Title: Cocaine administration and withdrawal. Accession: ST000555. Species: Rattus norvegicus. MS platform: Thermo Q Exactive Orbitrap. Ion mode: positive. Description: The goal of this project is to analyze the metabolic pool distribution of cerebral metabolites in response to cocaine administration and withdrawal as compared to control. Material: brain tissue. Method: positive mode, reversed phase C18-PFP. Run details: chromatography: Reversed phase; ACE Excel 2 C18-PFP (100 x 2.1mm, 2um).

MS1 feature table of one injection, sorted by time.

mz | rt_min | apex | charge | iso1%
399.3 | 3.57 | 6.3e4 | 1 | 18
416.3 | 3.57 | 5.9e4 | - | -
761.9 | 3.57 | 3.1e4 | - | -
407.8 | 3.57 | 2.6e4 | - | -
713.9 | 3.57 | 2.5e4 | - | -
920.3 | 3.57 | 3.7e4 | - | -
854.3 | 3.57 | 2.9e4 | - | -
824.4 | 3.57 | 2.8e4 | 1 | 53
836.0 | 3.57 | 2.8e4 | - | -
226.1 | 3.57 | 2.7e4 | - | -
125.2 | 3.57 | 2.7e4 | - | -
209.0 | 3.58 | 4.4e4 | - | -
287.1 | 3.58 | 3.0e4 | - | -
621.1 | 3.58 | 2.7e4 | 1 | 48
225.1 | 3.58 | 2.6e4 | - | -
668.8 | 3.58 | 2.6e4 | - | -
208.2 | 3.59 | 5.2e4 | - | -
468.2 | 3.59 | 3.3e4 | 1 | 39
343.2 | 3.59 | 1.1e5 | - | -
344.2 | 3.59 | 4.3e4 | - | -
372.3 | 3.59 | 3.5e4 | - | -
342.4 | 3.59 | 3.2e4 | - | -
346.3 | 3.59 | 3.2e4 | - | -
347.3 | 3.59 | 3.1e4 | - | -
969.8 | 3.59 | 2.8e4 | - | -
496.4 | 3.59 | 2.7e4 | - | -
306.2 | 3.60 | 1.1e5 | 1 | 20
204.2 | 3.60 | 1.1e5 | - | -
831.9 | 3.60 | 4.0e4 | - | -
221.0 | 3.60 | 3.4e4 | - | -
852.3 | 3.60 | 2.5e4 | - | -
853.1 | 3.61 | 9.2e4 | 1 | 55
921.3 | 3.61 | 6.0e4 | 1 | 50
370.7 | 3.61 | 8.7e4 | - | -
740.3 | 3.61 | 7.5e4 | 1 | 41
362.2 | 3.61 | 4.7e4 | - | -
745.6 | 3.61 | 4.7e4 | - | -
381.8 | 3.61 | 4.6e4 | - | -
690.8 | 3.61 | 4.5e4 | 1 | 54
823.9 | 3.61 | 4.0e4 | 1 | 59
813.1 | 3.62 | 8.6e4 | 1 | 34
438.3 | 3.62 | 5.0e4 | 1 | 31
892.1 | 3.62 | 4.3e4 | - | -
861.3 | 3.62 | 4.1e4 | 1 | 31
318.2 | 3.62 | 3.8e4 | - | -
377.2 | 3.63 | 4.7e4 | - | -
304.1 | 3.63 | 4.7e4 | 1 | 30
174.2 | 3.63 | 4.2e4 | - | -
892.6 | 3.63 | 3.1e4 | - | -
319.2 | 3.63 | 2.8e4 | - | -
162.0 | 3.64 | 5.6e4 | - | -
861.6 | 3.64 | 3.4e4 | 1 | 30
212.9 | 3.64 | 5.5e4 | - | -
273.2 | 3.65 | 4.9e4 | - | -
224.1 | 3.65 | 4.2e4 | - | -
268.0 | 3.65 | 3.9e4 | - | -
913.8 | 3.65 | 3.5e4 | - | -
905.8 | 3.65 | 3.5e4 | - | -
518.4 | 3.65 | 3.5e4 | 1 | 40
251.1 | 3.65 | 3.2e4 | - | -
952.5 | 3.65 | 2.5e4 | - | -
394.3 | 3.66 | 4.3e4 | - | -
206.9 | 3.66 | 4.1e4 | - | -
176.1 | 3.66 | 3.2e4 | - | -
897.0 | 3.66 | 2.7e4 | - | -
95.3 | 3.67 | 9.4e4 | - | -
352.3 | 3.67 | 6.3e4 | 1 | 33
235.1 | 3.67 | 3.8e4 | - | -
835.0 | 3.67 | 2.8e4 | - | -
784.2 | 3.67 | 4.3e4 | 1 | 54
933.7 | 3.67 | 2.5e4 | - | -
401.9 | 3.68 | 1.1e5 | - | -
393.0 | 3.68 | 9.8e4 | - | -
384.4 | 3.68 | 6.3e4 | - | -
460.3 | 3.68 | 5.3e4 | 1 | 45
403.8 | 3.68 | 5.3e4 | - | -
345.2 | 3.68 | 4.8e4 | - | -
784.4 | 3.68 | 4.7e4 | 1 | 50
362.1 | 3.68 | 3.2e4 | - | -
346.2 | 3.68 | 3.2e4 | - | -
158.2 | 3.68 | 2.9e4 | - | -
141.2 | 3.69 | 3.3e4 | - | -
287.1 | 3.69 | 2.5e4 | - | -
901.6 | 3.69 | 9.4e4 | 1 | 77
220.1 | 3.69 | 5.6e4 | - | -
104.2 | 3.69 | 3.7e4 | - | -
820.4 | 3.69 | 3.4e4 | - | -
89.3 | 3.69 | 3.2e4 | - | -
909.2 | 3.69 | 3.2e4 | - | -
80.3 | 3.69 | 2.8e4 | - | -
540.5 | 3.70 | 5.0e4 | - | -
184.1 | 3.70 | 4.5e4 | - | -
210.0 | 3.70 | 4.3e4 | - | -
382.0 | 3.70 | 3.4e4 | - | -
867.4 | 3.71 | 3.5e4 | - | -
866.9 | 3.71 | 3.9e4 | 1 | 49
805.5 | 3.71 | 3.8e4 | - | -
121.2 | 3.72 | 3.4e4 | - | -
414.6 | 3.73 | 8.4e4 | - | -
415.6 | 3.73 | 7.6e4 | - | -
190.0 | 3.73 | 5.5e4 | - | -
321.8 | 3.73 | 5.4e4 | - | -
386.6 | 3.73 | 4.7e4 | - | -
432.0 | 3.73 | 4.4e4 | - | -
482.3 | 3.73 | 4.3e4 | 1 | 30
429.3 | 3.73 | 4.3e4 | - | -
289.9 | 3.73 | 4.2e4 | - | -
364.2 | 3.73 | 3.2e4 | - | -
318.2 | 3.73 | 3.0e4 | - | -
996.7 | 3.73 | 2.7e4 | - | -
490.1 | 3.73 | 2.7e4 | - | -
459.4 | 3.73 | 2.5e4 | - | -
407.0 | 3.73 | 9.6e4 | 1 | 44
394.1 | 3.73 | 8.1e4 | - | -
476.5 | 3.73 | 8.0e4 | - | -
828.4 | 3.73 | 7.0e4 | 1 | 45
430.9 | 3.73 | 6.9e4 | - | -
416.8 | 3.73 | 6.4e4 | - | -
406.2 | 3.73 | 5.7e4 | - | -
401.3 | 3.73 | 5.7e4 | - | -
363.2 | 3.73 | 5.2e4 | - | -
409.1 | 3.73 | 5.1e4 | - | -
475.0 | 3.73 | 4.7e4 | - | -
373.1 | 3.73 | 4.5e4 | - | -
555.8 | 3.73 | 3.5e4 | 1 | 37
833.5 | 3.73 | 3.5e4 | - | -
411.1 | 3.73 | 3.4e4 | - | -
458.9 | 3.73 | 3.4e4 | - | -
282.0 | 3.73 | 3.3e4 | - | -
467.3 | 3.73 | 3.1e4 | - | -
477.2 | 3.73 | 3.0e4 | - | -
410.1 | 3.73 | 2.9e4 | - | -
374.2 | 3.73 | 2.7e4 | - | -
741.9 | 3.73 | 2.7e4 | - | -
359.2 | 3.74 | 6.5e4 | - | -
399.2 | 3.74 | 4.8e4 | - | -
710.5 | 3.74 | 2.8e4 | - | -
443.9 | 3.74 | 2.7e4 | - | -
361.2 | 3.75 | 6.9e4 | - | -
360.2 | 3.75 | 6.8e4 | - | -
345.3 | 3.75 | 6.1e4 | - | -
362.2 | 3.75 | 5.1e4 | - | -
276.2 | 3.75 | 4.9e4 | - | -
346.2 | 3.75 | 4.5e4 | 1 | 34
562.3 | 3.75 | 4.2e4 | - | -
320.2 | 3.75 | 4.0e4 | - | -
954.4 | 3.75 | 3.1e4 | - | -
563.2 | 3.75 | 2.9e4 | - | -
256.1 | 3.75 | 2.6e4 | - | -
377.1 | 3.76 | 9.6e4 | - | -
376.1 | 3.76 | 7.2e4 | - | -
874.2 | 3.76 | 8.2e4 | - | -
209.0 | 3.76 | 2.9e4 | - | -
333.3 | 3.76 | 2.6e4 | - | -
185.2 | 3.77 | 1.2e5 | - | -
916.1 | 3.77 | 4.9e4 | - | -
375.1 | 3.77 | 4.6e4 | - | -
250.1 | 3.77 | 3.7e4 | - | -
989.9 | 3.77 | 3.2e4 | - | -
903.9 | 3.77 | 2.7e4 | - | -
438.1 | 3.78 | 3.9e4 | - | -
881.5 | 3.78 | 3.7e4 | - | -
904.3 | 3.78 | 3.2e4 | - | -
194.1 | 3.78 | 7.0e4 | - | -
852.4 | 3.78 | 5.7e4 | 1 | 28
504.4 | 3.78 | 5.2e4 | - | -
438.4 | 3.78 | 5.1e4 | - | -
436.7 | 3.79 | 1.0e5 | 1 | 46
428.2 | 3.79 | 6.7e4 | - | -
584.5 | 3.79 | 5.9e4 | 1 | 19
894.6 | 3.79 | 5.1e4 | 1 | 38
889.0 | 3.79 | 4.7e4 | - | -
889.8 | 3.79 | 4.5e4 | 1 | 30
823.6 | 3.79 | 4.1e4 | - | -
901.1 | 3.79 | 4.0e4 | 1 | 61
448.7 | 3.79 | 3.2e4 | - | -
429.1 | 3.79 | 3.1e4 | - | -
883.4 | 3.80 | 8.7e4 | 1 | 34
899.4 | 3.80 | 7.8e4 | 1 | 48
313.1 | 3.80 | 6.4e4 | - | -
872.5 | 3.80 | 5.4e4 | - | -
893.0 | 3.80 | 4.0e4 | 1 | 78
912.7 | 3.80 | 3.4e4 | 1 | 49
314.2 | 3.80 | 3.3e4 | - | -
878.9 | 3.80 | 3.1e4 | - | -
909.9 | 3.80 | 3.0e4 | - | -
908.8 | 3.80 | 2.6e4 | - | -
897.0 | 3.80 | 9.6e4 | 1 | 74
871.5 | 3.80 | 3.8e4 | - | -
886.1 | 3.80 | 2.6e4 | - | -
879.8 | 3.81 | 3.2e4 | - | -
952.0 | 3.81 | 2.5e4 | - | -
606.4 | 3.82 | 4.8e4 | 1 | 55
272.1 | 3.82 | 4.0e4 | - | -
86.5 | 3.82 | 3.5e4 | - | -
374.1 | 3.82 | 2.8e4 | - | -
875.7 | 3.82 | 6.5e4 | 1 | 42
193.2 | 3.82 | 6.3e4 | - | -
230.1 | 3.82 | 5.8e4 | - | -
526.4 | 3.82 | 4.5e4 | - | -
657.1 | 3.82 | 3.4e4 | - | -
179.3 | 3.82 | 2.8e4 | - | -
165.1 | 3.83 | 8.0e4 | - | -
460.2 | 3.83 | 4.7e4 | - | -
930.2 | 3.83 | 4.1e4 | - | -
489.3 | 3.83 | 3.6e4 | - | -
490.2 | 3.83 | 2.7e4 | - | -
928.8 | 3.83 | 2.5e4 | - | -
470.0 | 3.84 | 8.8e4 | - | -
228.0 | 3.84 | 7.3e4 | - | -
875.2 | 3.84 | 6.9e4 | 1 | 38
450.3 | 3.84 | 5.6e4 | 1 | 20
340.3 | 3.84 | 5.2e4 | - | -
874.0 | 3.84 | 4.1e4 | - | -
929.8 | 3.84 | 3.9e4 | 1 | 54
868.5 | 3.84 | 3.1e4 | - | -
888.1 | 3.84 | 2.7e4 | - | -
862.6 | 3.84 | 2.6e4 | - | -
458.8 | 3.84 | 1.1e5 | - | -
455.4 | 3.84 | 7.9e4 | 1 | 28
952.9 | 3.84 | 6.8e4 | - | -
469.4 | 3.84 | 5.7e4 | - | -
872.1 | 3.84 | 4.7e4 | 1 | 84
229.2 | 3.84 | 3.5e4 | - | -
857.5 | 3.85 | 7.4e4 | 1 | 64
351.0 | 3.85 | 6.4e4 | - | -
316.2 | 3.85 | 4.5e4 | - | -
714.8 | 3.85 | 4.2e4 | - | -
209.0 | 3.85 | 3.7e4 | - | -
317.2 | 3.86 | 7.2e4 | - | -
628.4 | 3.86 | 6.7e4 | 1 | 24
779.6 | 3.86 | 5.1e4 | 1 | 31
355.2 | 3.86 | 3.1e4 | - | -
333.2 | 3.86 | 1.0e5 | - | -
206.2 | 3.86 | 1.0e5 | - | -
189.1 | 3.86 | 4.4e4 | - | -
724.9 | 3.87 | 6.6e4 | 1 | 30
716.7 | 3.87 | 4.8e4 | - | -
157.2 | 3.87 | 4.7e4 | - | -
967.0 | 3.87 | 2.7e4 | - | -
482.2 | 3.88 | 6.3e4 | 1 | 27
926.3 | 3.88 | 2.7e4 | - | -
334.2 | 3.89 | 1.2e5 | - | -
352.1 | 3.89 | 1.2e5 | 1 | 21
620.8 | 3.89 | 1.1e5 | - | -
480.9 | 3.89 | 8.8e4 | - | -
325.2 | 3.89 | 6.4e4 | 1 | 35
634.5 | 3.89 | 6.3e4 | - | -
850.1 | 3.89 | 5.9e4 | - | -
410.1 | 3.89 | 5.6e4 | - | -
412.2 | 3.89 | 5.6e4 | - | -
404.1 | 3.89 | 5.5e4 | - | -
920.8 | 3.89 | 5.4e4 | 1 | 90
629.1 | 3.89 | 4.8e4 | - | -
657.8 | 3.89 | 4.0e4 | - | -
405.1 | 3.89 | 3.8e4 | - | -
799.6 | 3.89 | 3.8e4 | - | -
651.1 | 3.89 | 3.6e4 | - | -
927.0 | 3.89 | 3.5e4 | - | -
960.4 | 3.89 | 3.2e4 | - | -
484.1 | 3.89 | 2.9e4 | - | -
411.1 | 3.89 | 2.9e4 | - | -
387.2 | 3.89 | 2.7e4 | - | -
415.1 | 3.89 | 2.6e4 | - | -
406.1 | 3.89 | 2.6e4 | - | -
619.9 | 3.89 | 1.1e5 | - | -
401.1 | 3.89 | 7.4e4 | - | -
402.1 | 3.89 | 5.6e4 | - | -
657.1 | 3.89 | 4.4e4 | - | -
403.1 | 3.89 | 3.9e4 | - | -
497.4 | 3.89 | 3.6e4 | 1 | 53
623.9 | 3.89 | 3.6e4 | - | -
966.5 | 3.89 | 3.4e4 | - | -
714.0 | 3.89 | 3.3e4 | - | -
656.3 | 3.89 | 3.2e4 | - | -
413.2 | 3.89 | 3.2e4 | - | -
392.0 | 3.89 | 3.1e4 | - | -
623.3 | 3.89 | 2.8e4 | - | -
418.0 | 3.89 | 2.7e4 | - | -
400.3 | 3.89 | 2.7e4 | - | -
957.3 | 3.89 | 2.6e4 | - | -
485.4 | 3.89 | 2.6e4 | - | -
386.2 | 3.89 | 2.5e4 | - | -
197.1 | 3.90 | 9.5e4 | - | -
414.2 | 3.90 | 3.1e4 | - | -
650.3 | 3.90 | 4.6e4 | - | -
222.1 | 3.91 | 3.8e4 | - | -
455.4 | 3.91 | 3.3e4 | - | -
95.3 | 3.92 | 1.0e5 | - | -
173.1 | 3.92 | 9.5e4 | - | -
335.2 | 3.92 | 4.5e4 | - | -
846.3 | 3.92 | 4.5e4 | 1 | 67
848.5 | 3.92 | 4.2e4 | 1 | 83
190.1 | 3.92 | 3.4e4 | - | -
437.1 | 3.92 | 2.5e4 | - | -
504.3 | 3.92 | 4.7e4 | - | -
503.4 | 3.92 | 3.4e4 | - | -
847.9 | 3.92 | 2.9e4 | - | -
832.8 | 3.92 | 2.6e4 | - | -
894.2 | 3.92 | 2.5e4 | - | -
502.8 | 3.93 | 6.1e4 | - | -
976.4 | 3.93 | 5.8e4 | 1 | 53
980.7 | 3.93 | 4.0e4 | - | -
672.5 | 3.93 | 3.7e4 | 1 | 49
811.0 | 3.93 | 3.7e4 | 1 | 38
983.0 | 3.93 | 3.4e4 | 1 | 60
985.6 | 3.93 | 3.2e4 | 1 | 99
888.8 | 3.93 | 3.2e4 | - | -
934.5 | 3.93 | 2.8e4 | - | -
950.1 | 3.93 | 2.8e4 | - | -
972.7 | 3.94 | 8.2e4 | 1 | 27
146.3 | 3.94 | 7.0e4 | - | -
964.0 | 3.94 | 6.5e4 | - | -
224.1 | 3.94 | 5.2e4 | - | -
904.1 | 3.94 | 4.4e4 | - | -
977.1 | 3.94 | 4.2e4 | - | -
877.5 | 3.94 | 3.1e4 | - | -
997.4 | 3.95 | 6.0e4 | - | -
795.4 | 3.95 | 3.6e4 | - | -
283.9 | 3.95 | 3.5e4 | - | -
973.4 | 3.95 | 3.1e4 | - | -
906.0 | 3.95 | 3.0e4 | - | -
789.9 | 3.95 | 2.9e4 | - | -
642.6 | 3.95 | 2.7e4 | - | -
996.5 | 3.95 | 2.7e4 | - | -
837.6 | 3.95 | 2.6e4 | - | -
292.9 | 3.95 | 9.8e4 | - | -
164.1 | 3.95 | 7.6e4 | - | -
159.2 | 3.95 | 6.6e4 | - | -
211.3 | 3.95 | 5.3e4 | - | -
177.0 | 3.95 | 5.0e4 | - | -
191.2 | 3.95 | 4.6e4 | - | -
855.6 | 3.95 | 4.4e4 | - | -
274.1 | 3.95 | 4.0e4 | - | -
101.2 | 3.95 | 4.0e4 | - | -
902.3 | 3.95 | 3.3e4 | 1 | 74
892.8 | 3.95 | 3.1e4 | - | -
795.0 | 3.95 | 3.0e4 | - | -
329.3 | 3.95 | 2.8e4 | - | -
890.8 | 3.95 | 2.6e4 | - | -
154.3 | 3.95 | 2.6e4 | - | -
844.7 | 3.95 | 2.5e4 | 1 | 77
217.1 | 3.96 | 7.7e4 | - | -
891.2 | 3.96 | 4.5e4 | - | -
469.1 | 3.96 | 3.2e4 | 1 | 50
904.7 | 3.96 | 2.8e4 | - | -
901.7 | 3.96 | 2.8e4 | - | -
905.5 | 3.96 | 2.7e4 | - | -
887.2 | 3.96 | 2.6e4 | - | -
516.3 | 3.97 | 6.4e4 | - | -
536.0 | 3.97 | 6.2e4 | 1 | 19
318.2 | 3.97 | 6.0e4 | - | -
526.4 | 3.97 | 5.3e4 | 1 | 29
836.0 | 3.97 | 5.3e4 | - | -
823.9 | 3.97 | 5.3e4 | - | -
525.5 | 3.97 | 5.2e4 | - | -
133.2 | 3.97 | 4.5e4 | - | -
900.3 | 3.97 | 3.1e4 | 1 | 89
826.0 | 3.97 | 3.1e4 | - | -
842.1 | 3.97 | 3.1e4 | - | -
897.1 | 3.97 | 3.0e4 | - | -
179.1 | 3.97 | 3.0e4 | - | -
294.2 | 3.97 | 7.7e4 | 1 | 31
524.9 | 3.97 | 6.9e4 | - | -
317.2 | 3.97 | 5.7e4 | - | -
853.5 | 3.97 | 4.0e4 | - | -
841.7 | 3.97 | 3.5e4 | - | -
94.3 | 3.97 | 3.1e4 | - | -
192.2 | 3.97 | 2.6e4 | - | -
305.1 | 3.98 | 5.4e4 | - | -
329.9 | 3.98 | 3.3e4 | - | -
836.7 | 3.98 | 2.5e4 | - | -
203.1 | 3.99 | 6.4e4 | - | -
225.1 | 3.99 | 3.7e4 | - | -
236.2 | 3.99 | 2.8e4 | - | -
111.2 | 3.99 | 2.5e4 | - | -
546.8 | 4.00 | 7.1e4 | - | -
242.1 | 4.00 | 6.2e4 | - | -
548.4 | 4.00 | 4.3e4 | - | -
208.9 | 4.00 | 4.2e4 | - | -
243.1 | 4.00 | 2.7e4 | - | -
556.0 | 4.01 | 6.7e4 | - | -
538.4 | 4.01 | 5.8e4 | 1 | 25
557.9 | 4.01 | 5.7e4 | - | -
867.9 | 4.01 | 2.6e4 | - | -
726.6 | 4.02 | 2.6e4 | - | -
298.2 | 4.02 | 9.7e4 | - | -
299.3 | 4.02 | 4.4e4 | - | -
302.2 | 4.02 | 2.9e4 | - | -
428.3 | 4.02 | 2.7e4 | 1 | 39
768.4 | 4.03 | 6.2e4 | - | -
773.8 | 4.03 | 6.0e4 | - | -
340.3 | 4.03 | 4.2e4 | 1 | 31
789.1 | 4.03 | 4.1e4 | 1 | 54
776.4 | 4.03 | 3.3e4 | - | -
936.6 | 4.03 | 2.9e4 | - | -
786.2 | 4.03 | 2.8e4 | - | -
990.9 | 4.03 | 2.6e4 | - | -
775.5 | 4.04 | 3.6e4 | - | -
972.9 | 4.04 | 2.9e4 | - | -
